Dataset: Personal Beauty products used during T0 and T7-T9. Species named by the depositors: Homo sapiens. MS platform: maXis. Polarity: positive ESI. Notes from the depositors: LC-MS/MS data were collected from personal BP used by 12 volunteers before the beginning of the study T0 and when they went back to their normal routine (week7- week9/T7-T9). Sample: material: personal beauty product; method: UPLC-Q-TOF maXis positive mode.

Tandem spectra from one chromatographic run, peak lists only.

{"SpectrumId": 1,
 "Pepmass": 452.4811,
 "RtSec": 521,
 "productMz": [114.1333,127.9304,136.0697,189.0159,220.0253,225.1623,228.2292,229.2375,234.8854,238.2457,242.2422,246.8712,268.2686,279.0250,284.8173,287.0719,312.3203,326.3411,369.0657,382.3243,385.1945,388.8238,389.6945,413.2619,414.2705,421.7466,426.8858,452.4810],
 "int": [124,99,101,82,107,101,191,75,86,71,92,118,84,75,178,103,96,81,92,124,111,69,84,219,135,96,99,999]}

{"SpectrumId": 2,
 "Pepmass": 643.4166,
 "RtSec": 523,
 "productMz": [129.0594,133.0855,219.0797,232.7908,232.9001,253.1414,254.1437,255.1767,281.1876,296.9538,309.2153,320.8589,329.2421,390.3030,408.0964,413.2649,414.2692,415.2800,418.0396,441.7964,467.3246,478.2016,525.8486,623.3204,623.5157,639.8219,640.5110,641.3040],
 "int": [80,46,48,50,64,999,73,61,47,53,56,48,44,48,50,781,172,49,54,60,56,61,67,48,79,56,54,83]}

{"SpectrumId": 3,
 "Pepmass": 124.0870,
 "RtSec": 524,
 "productMz": [123.0732,123.0909,123.9061,123.9238,124.0882,124.1297],
 "int": [100,117,81,102,999,78]}

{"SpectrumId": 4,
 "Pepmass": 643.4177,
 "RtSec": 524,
 "productMz": [115.0782,177.1178,185.1114,195.1487,199.1262,242.8396,250.0831,253.1367,254.1439,282.8902,284.2896,295.1066,301.1546,314.9395,319.2690,360.0546,413.2642,414.2672,453.7386,476.7027,496.8335,497.3344,541.0274,571.4869,615.2562,625.5257,641.2900,641.7943],
 "int": [466,516,550,516,566,649,441,999,491,450,450,466,533,533,483,541,941,849,433,516,450,441,450,416,491,441,908,691]}

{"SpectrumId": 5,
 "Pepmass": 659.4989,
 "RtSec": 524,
 "productMz": [95.0848,121.0285,144.0827,144.8593,168.0432,177.1178,189.0978,191.0822,254.1424,264.8734,274.1384,299.9277,337.1234,338.3546,341.2447,341.8999,342.2469,343.2556,356.0897,359.2533,360.2563,361.2721,425.3918,427.3540,494.7044,507.3730,582.3210,659.4898],
 "int": [88,90,112,107,99,92,86,86,110,82,99,99,90,90,999,94,397,114,97,241,107,101,123,94,95,112,86,103]}

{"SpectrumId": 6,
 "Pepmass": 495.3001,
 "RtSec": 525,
 "productMz": [168.0382,169.0344,185.8832,197.0113,213.1183,226.9498,253.1408,256.8787,274.8072,281.8749,318.7935,325.1106,326.9628,357.7350,361.8225,391.3486,408.7796,413.2573,429.8279,430.7145,452.4904,471.8110,475.3282,479.4851,481.6990,490.8259,493.2185,495.3004],
 "int": [36,28,35,29,33,41,70,30,33,36,30,48,30,30,31,34,38,39,30,39,33,33,34,34,32,52,31,999]}

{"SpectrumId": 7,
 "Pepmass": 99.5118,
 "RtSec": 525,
 "productMz": [97.0117,99.5109],
 "int": [615,999]}

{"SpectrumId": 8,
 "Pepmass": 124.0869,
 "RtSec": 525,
 "productMz": [123.0897,123.9372,123.9615,123.9792,124.0346,124.0868],
 "int": [266,47,118,75,63,999]}

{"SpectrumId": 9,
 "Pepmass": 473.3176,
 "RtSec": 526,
 "productMz": [108.9975,132.9984,153.0055,163.9046,164.9089,171.0122,171.0590,184.8898,186.8929,194.9990,201.8625,204.9245,223.1147,241.1822,247.0307,249.0620,259.2611,284.8264,305.1284,361.1898,384.7383,418.2552,425.7614,427.1038,434.1540,470.3742,471.3301,473.3161],
 "int": [272,479,611,314,339,339,438,570,297,297,314,438,388,371,339,396,264,281,776,297,454,520,371,446,339,421,644,999]}

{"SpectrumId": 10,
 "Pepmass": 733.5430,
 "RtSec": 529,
 "productMz": [147.0473,184.8898,188.0770,205.1095,214.1527,231.2012,290.8331,295.0864,305.1493,311.2953,313.2732,324.1649,335.1482,349.1837,362.9275,417.2963,430.9125,461.3564,470.3483,510.8228,520.1885,542.3836,573.0044,664.5146,666.5353,679.4696,684.5939,733.5422],
 "int": [102,151,146,110,130,122,92,106,110,98,108,114,98,116,96,122,96,126,96,94,96,122,98,120,98,96,108,999]}

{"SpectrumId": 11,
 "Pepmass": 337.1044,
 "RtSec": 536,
 "productMz": [80.9460,97.8655,100.0786,107.9706,111.1124,161.0944,162.0951,184.8819,239.1491,254.9517,311.8782,320.2614,321.3188],
 "int": [962,111,999,777,814,721,740,684,647,777,962,463,888]}

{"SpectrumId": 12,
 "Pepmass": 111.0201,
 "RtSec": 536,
 "productMz": [87.9356,88.0009,92.9510,97.0215,100.9614,101.9486,104.9451],
 "int": [824,783,621,999,783,486,419]}

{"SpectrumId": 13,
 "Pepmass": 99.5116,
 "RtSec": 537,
 "productMz": [80.9388,82.0640,88.0046,97.0098,98.0011],
 "int": [784,707,938,983,999]}

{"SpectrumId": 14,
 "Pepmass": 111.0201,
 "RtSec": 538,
 "productMz": [83.0467,88.9992,97.0083,99.9492,99.9671,100.0148,105.1264,106.0138,109.0179],
 "int": [422,622,474,370,333,999,185,629,725]}

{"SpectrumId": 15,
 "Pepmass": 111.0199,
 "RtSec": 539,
 "productMz": [78.9957,84.9434,88.0034,89.0037,92.0009,92.9453,97.0084,98.0070,100.0132,102.0028,106.0122,107.0101,109.0198,111.0204],
 "int": [176,157,505,498,249,183,871,263,999,161,443,256,329,322]}

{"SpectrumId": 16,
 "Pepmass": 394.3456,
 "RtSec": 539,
 "productMz": [120.9871,140.0618,162.9059,168.0356,179.0945,185.1035,195.1184,204.9928,219.1682,226.9469,233.0428,250.1557,253.1378,254.1427,255.1547,314.8093,319.7348,322.2507,323.2642,349.1319,350.8203,372.1967,394.3482],
 "int": [63,23,75,92,117,48,69,98,104,71,105,77,186,136,75,81,44,113,107,96,44,69,999]}

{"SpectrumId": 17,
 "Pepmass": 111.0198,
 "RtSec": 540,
 "productMz": [78.9974,83.9404,88.0036,88.9208,97.0087,98.0001,100.0129,100.9474,101.0131,101.0733,106.0143,106.9586,109.0177],
 "int": [208,220,772,201,484,284,999,340,254,189,492,242,503]}

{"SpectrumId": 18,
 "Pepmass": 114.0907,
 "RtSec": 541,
 "productMz": [80.8422,100.0068,101.5041,105.6325,110.5137,111.5138,114.0909],
 "int": [59,107,97,145,123,140,999]}

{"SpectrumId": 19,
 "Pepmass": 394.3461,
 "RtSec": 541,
 "productMz": [154.0227,184.8925,213.0776,217.0864,219.0562,250.1587,251.1943,253.1370,253.1800,312.7842,322.2453,322.2885,323.2546,324.2615,324.7772,327.2899,355.8274,358.9768,391.7576,394.3450],
 "int": [103,186,113,35,125,98,141,271,115,130,251,95,259,90,105,48,103,100,100,999]}

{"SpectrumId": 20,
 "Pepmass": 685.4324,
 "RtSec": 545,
 "productMz": [132.9893,135.1022,184.8878,190.9070,191.9050,223.0911,253.1470,258.8356,267.1564,281.8416,285.8238,288.8263,327.0816,345.7746,393.0102,412.7565,414.3291,437.1874,456.3091,459.8917,521.6589,574.6762,617.3891,642.3090,682.5775,682.6658,683.4556,685.4301],
 "int": [130,136,108,148,81,108,108,114,89,93,81,110,93,81,97,79,106,102,85,77,116,102,106,93,102,108,93,999]}

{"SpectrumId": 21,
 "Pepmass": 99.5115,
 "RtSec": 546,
 "productMz": [79.0169,79.9918,80.9656,81.0050,94.9454,97.0078,97.0255],
 "int": [730,653,999,230,692,833,141]}

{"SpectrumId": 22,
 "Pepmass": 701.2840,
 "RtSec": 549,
 "productMz": [125.0307,145.9357,181.9472,189.0953,221.0794,254.8880,277.1528,299.0611,311.2943,311.9271,315.2963,359.0373,364.7896,367.0142,370.1935,380.1354,385.1831,398.7811,442.3651,529.0129,568.6729,588.5990,623.3903,629.2062,647.1143,659.3134,683.3204,701.2855],
 "int": [107,123,93,289,128,109,109,93,123,161,116,154,109,93,93,137,121,105,102,130,107,100,93,121,154,189,93,999]}

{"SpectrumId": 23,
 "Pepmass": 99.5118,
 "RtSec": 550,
 "productMz": [84.9470,99.5104],
 "int": [296,999]}

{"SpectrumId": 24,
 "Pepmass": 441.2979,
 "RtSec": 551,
 "productMz": [161.0841,162.9008,163.9046,198.9918,233.0640,248.0315,248.0660,253.1453,262.0488,291.0671,306.8929,315.1569,316.1934,339.9547,352.6755,353.6877,354.1943,359.8777,368.1193,375.7989,376.7321,389.7076,390.2079,391.1952,400.9356,406.0710,439.3494,441.3030],
 "int": [243,254,337,254,320,315,188,353,320,171,199,204,281,177,889,221,348,265,292,320,331,304,281,309,337,254,232,999]}

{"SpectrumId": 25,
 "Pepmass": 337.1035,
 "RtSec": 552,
 "productMz": [85.0973,107.9643,134.9173,161.0942,175.9530,195.1267,203.1043,318.8963,337.1029],
 "int": [141,326,33,271,201,326,282,445,999]}

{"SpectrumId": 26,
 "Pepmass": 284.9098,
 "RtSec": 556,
 "productMz": [80.9477,90.9798,138.0598,160.0865,174.8578,194.8681,198.8040,202.9061,211.8896,212.8833,216.8874,220.8726,221.8634,233.9003,234.9008,235.9027,243.7547,243.8812,251.9102,261.8951,262.8876,265.9554,279.8955,279.9258,283.1480],
 "int": [299,379,569,262,365,372,372,489,248,408,496,365,314,984,277,510,197,394,292,999,452,460,306,357,87]}

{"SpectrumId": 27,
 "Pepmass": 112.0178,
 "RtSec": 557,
 "productMz": [88.0065,89.0053,94.0333,97.0098,98.0051,100.0142,100.0327,100.9435,101.0094,101.0953,101.1173,106.0211,109.0205,110.0178,112.0152],
 "int": [337,373,229,463,319,692,379,271,325,96,211,108,349,999,325]}

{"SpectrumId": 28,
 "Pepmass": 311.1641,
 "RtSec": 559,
 "productMz": [80.9532,93.8619,125.0598,135.0450,147.0424,161.0962,177.0522,177.1633,184.8895,243.8482,265.2140,265.9980,300.1318,309.1182],
 "int": [266,146,266,326,331,999,176,286,221,251,186,241,30,121]}

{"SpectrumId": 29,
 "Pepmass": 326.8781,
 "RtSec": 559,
 "productMz": [90.9742,115.9695,158.9630,184.8902,185.9134,215.8876,216.8877,221.8875,230.8905,232.8733,235.9047,238.8758,244.8271,245.8951,253.8992,261.8979,263.8936,267.2673,279.9118,280.9117,281.9088,284.8337,284.9142,286.1437,286.2950,307.2022,323.9867,325.2589],
 "int": [487,382,391,313,539,417,356,382,999,330,478,321,469,356,469,773,869,348,443,330,391,469,739,556,374,513,608,391]}

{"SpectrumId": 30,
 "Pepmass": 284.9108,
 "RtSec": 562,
 "productMz": [80.9460,98.0347,123.1154,126.9700,139.1130,148.9557,158.9722,163.1218,167.8709,210.8851,216.9226,220.8638,220.8845,229.1265,230.8751,230.9084,231.8851,231.9093,233.9148,234.9040,235.9044,245.8730,258.8901,261.8910,263.8912,279.9042,280.9081,283.1649],
 "int": [523,375,320,476,398,359,523,336,367,624,835,304,250,320,367,242,242,515,460,281,492,328,304,859,710,999,757,398]}

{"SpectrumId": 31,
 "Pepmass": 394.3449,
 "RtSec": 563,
 "productMz": [90.9722,133.0787,158.9682,190.8928,203.9722,226.9528,236.1455,238.8999,250.1640,251.1691,253.1390,260.0876,262.1757,281.2011,322.2535,323.2576,327.7901,331.8264,346.8881,347.2214,367.2807,374.2013,378.3080,379.0160,392.1788,392.2221,392.3324,394.3459],
 "int": [43,45,60,35,36,62,36,36,39,49,40,28,28,23,115,60,40,40,45,32,53,32,28,51,52,21,22,999]}

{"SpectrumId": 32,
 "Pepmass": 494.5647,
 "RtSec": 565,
 "productMz": [89.0559,128.9173,158.9629,184.8845,215.9954,243.8478,248.7742,253.1423,265.1327,282.8070,285.8070,290.9791,308.8102,312.8232,324.1186,325.8065,326.8770,335.1884,336.8137,340.0796,346.7772,426.8205,444.2446,449.3785,489.8225,492.5365,494.5632],
 "int": [132,107,261,124,112,73,54,146,97,95,19,71,80,27,63,85,117,66,71,119,110,117,80,117,54,80,999]}

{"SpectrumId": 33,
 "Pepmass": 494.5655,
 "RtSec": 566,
 "productMz": [90.9742,97.1000,158.9754,162.9036,190.8904,199.0566,251.8064,265.1362,313.8652,325.9972,334.8214,336.8104,337.1024,337.8109,362.7692,363.7695,415.8039,426.8047,429.0995,458.9549,459.7986,465.7687,471.7860,487.8145,489.7994,491.8138,492.5460,494.5625],
 "int": [165,256,239,191,221,130,156,161,243,213,161,235,195,161,213,278,109,169,113,265,191,143,130,117,209,200,187,999]}

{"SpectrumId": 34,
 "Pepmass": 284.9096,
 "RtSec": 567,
 "productMz": [90.9780,98.9818,116.9714,117.9604,147.9965,168.0410,191.2256,203.9640,204.0747,204.8622,210.8898,220.8669,220.9378,233.9019,238.8787,243.8897,245.1536,251.9140,252.1345,252.9053,261.8890,261.9379,263.8877,279.9142,280.9153,283.1209,283.1919,283.2186],
 "int": [330,264,289,537,330,314,149,347,396,438,322,388,149,421,413,503,239,363,50,462,710,595,999,462,421,512,429,347]}

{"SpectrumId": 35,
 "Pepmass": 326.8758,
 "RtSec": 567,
 "productMz": [87.9768,90.9755,116.0508,118.9665,147.9143,158.9673,168.1415,188.9070,189.1147,190.9783,192.8703,213.8767,216.9257,221.1004,224.1020,228.9010,243.8907,251.9105,261.8968,262.9008,270.2819,271.9119,279.8957,284.2835,284.9107,286.9107,325.2294,325.2688],
 "int": [437,770,370,370,363,385,281,252,481,281,451,481,348,422,281,274,703,474,999,496,451,311,355,281,422,422,407,259]}

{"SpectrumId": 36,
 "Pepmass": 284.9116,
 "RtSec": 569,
 "productMz": [115.9780,116.9671,158.9643,168.0384,199.9354,201.0163,203.8731,210.8826,215.8933,216.8964,220.8669,228.8949,230.8701,233.8992,235.8984,238.8798,243.1407,243.8884,244.8829,245.0801,251.9098,256.8854,261.8948,262.8911,263.8978,279.9073,280.9015,283.1751],
 "int": [419,468,196,349,154,63,363,300,503,321,251,251,433,566,342,559,251,217,447,349,384,419,999,245,245,650,168,280]}

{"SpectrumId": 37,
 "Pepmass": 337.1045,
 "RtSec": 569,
 "productMz": [80.9478,168.0332,170.8773,184.8874,211.8811,221.0353,244.8455,253.1393,254.2412,254.8661,271.1093,320.2828,337.1090],
 "int": [266,417,291,285,322,386,259,202,259,443,297,177,999]}

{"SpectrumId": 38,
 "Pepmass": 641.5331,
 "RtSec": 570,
 "productMz": [89.0617,100.0846,115.0785,142.0951,153.0058,177.1050,181.9072,188.1019,244.1618,247.8286,253.1429,254.8884,274.8077,307.1639,313.2695,314.2669,319.1704,334.8141,388.3152,413.2663,520.7338,602.9188,623.3517,625.5416,634.4892,638.3509,639.3005,641.5335],
 "int": [109,85,82,88,75,78,89,86,86,88,197,82,92,85,75,89,92,86,75,75,103,73,73,218,85,75,75,999]}

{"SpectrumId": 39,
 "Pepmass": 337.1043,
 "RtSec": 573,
 "productMz": [98.1015,165.1107,166.1649,167.1067,167.9223,170.1944,171.1605,184.8926,190.9149,214.2255,223.0940,226.9529,319.1984,335.1771,335.2175,337.1020],
 "int": [387,281,287,231,325,94,237,337,237,306,331,281,343,237,244,999]}

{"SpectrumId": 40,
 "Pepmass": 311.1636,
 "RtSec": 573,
 "productMz": [106.9484,121.1009,135.0502,161.0986,161.1422,168.0357,184.8899,205.0811,242.9174,243.9472,253.1391,269.1976,309.1281,311.1616],
 "int": [324,371,398,999,391,338,432,290,67,466,371,405,115,763]}

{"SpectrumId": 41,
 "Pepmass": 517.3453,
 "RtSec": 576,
 "productMz": [107.9603,168.0435,181.9553,182.8924,184.8981,209.9178,216.9231,226.9530,262.7943,266.0074,288.8264,291.8309,321.1870,351.2563,379.2950,405.8310,417.6947,431.3009,449.3576,450.3649,451.3474,470.9741,485.2794,491.8045,515.3651],
 "int": [171,222,225,268,86,136,175,152,206,249,109,128,245,206,206,105,117,54,999,533,206,152,23,93,358]}

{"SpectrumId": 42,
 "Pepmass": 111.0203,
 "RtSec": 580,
 "productMz": [88.9098,88.9998,90.9439,91.0084,97.0100,98.0072,98.9621,99.0076,99.0531,100.0122,106.0161,106.9445,107.0134,108.9604,109.0227,111.0224],
 "int": [314,447,280,398,503,328,328,454,524,999,685,84,475,112,719,601]}

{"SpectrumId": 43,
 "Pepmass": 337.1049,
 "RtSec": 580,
 "productMz": [80.9479,89.0579,108.0906,156.1522,161.1021,173.1379,225.1271,252.8897,253.1459,257.2490,261.8770,288.2257,300.8141,315.3498,335.1945,337.1046],
 "int": [258,306,251,333,679,591,224,347,333,109,150,387,251,347,374,999]}

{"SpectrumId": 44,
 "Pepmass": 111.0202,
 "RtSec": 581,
 "productMz": [88.0014,89.0017,90.0061,97.0120,100.0250,101.0096,106.9384,109.0173,109.1016],
 "int": [503,352,480,576,80,543,328,999,184]}

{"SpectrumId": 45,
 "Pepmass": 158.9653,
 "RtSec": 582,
 "productMz": [90.9789,115.9653,158.9646],
 "int": [999,437,492]}

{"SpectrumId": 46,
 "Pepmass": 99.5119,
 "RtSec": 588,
 "productMz": [88.0028,97.0098,99.5106],
 "int": [983,812,999]}

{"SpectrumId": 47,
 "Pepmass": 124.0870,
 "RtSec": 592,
 "productMz": [100.9515,124.0870],
 "int": [74,999]}

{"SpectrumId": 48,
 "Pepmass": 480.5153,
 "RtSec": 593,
 "productMz": [148.9411,158.9668,162.9009,165.1619,211.1004,216.9331,218.9094,228.2306,239.1828,243.9503,252.9684,253.1403,253.2467,254.0604,256.3088,262.9039,284.3037,285.2898,320.8522,324.7991,352.8005,370.1784,415.1430,435.3771,474.2976,475.0555,477.9848,480.5145],
 "int": [99,83,105,71,109,87,69,89,83,83,103,999,75,150,139,105,101,85,87,83,87,93,123,79,125,93,81,797]}

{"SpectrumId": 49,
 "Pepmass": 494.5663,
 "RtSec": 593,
 "productMz": [80.9513,107.9665,124.8708,158.9617,162.9060,184.8792,190.9067,222.9160,242.8480,249.2637,261.1083,267.1402,274.8140,289.7867,289.9492,318.0204,324.8701,326.8876,357.9008,383.8540,406.7366,410.7477,447.2289,465.7897,475.4066,490.8175,491.9897,494.5603],
 "int": [143,333,251,584,347,367,272,510,279,251,285,102,340,353,326,326,326,299,279,387,177,360,306,272,313,476,285,999]}

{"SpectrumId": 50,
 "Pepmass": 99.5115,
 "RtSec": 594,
 "productMz": [83.0576,88.8721,97.0109,99.5110],
 "int": [333,182,484,999]}

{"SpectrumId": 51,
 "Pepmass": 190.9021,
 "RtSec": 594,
 "productMz": [87.9767,146.9847,190.8999],
 "int": [357,482,999]}
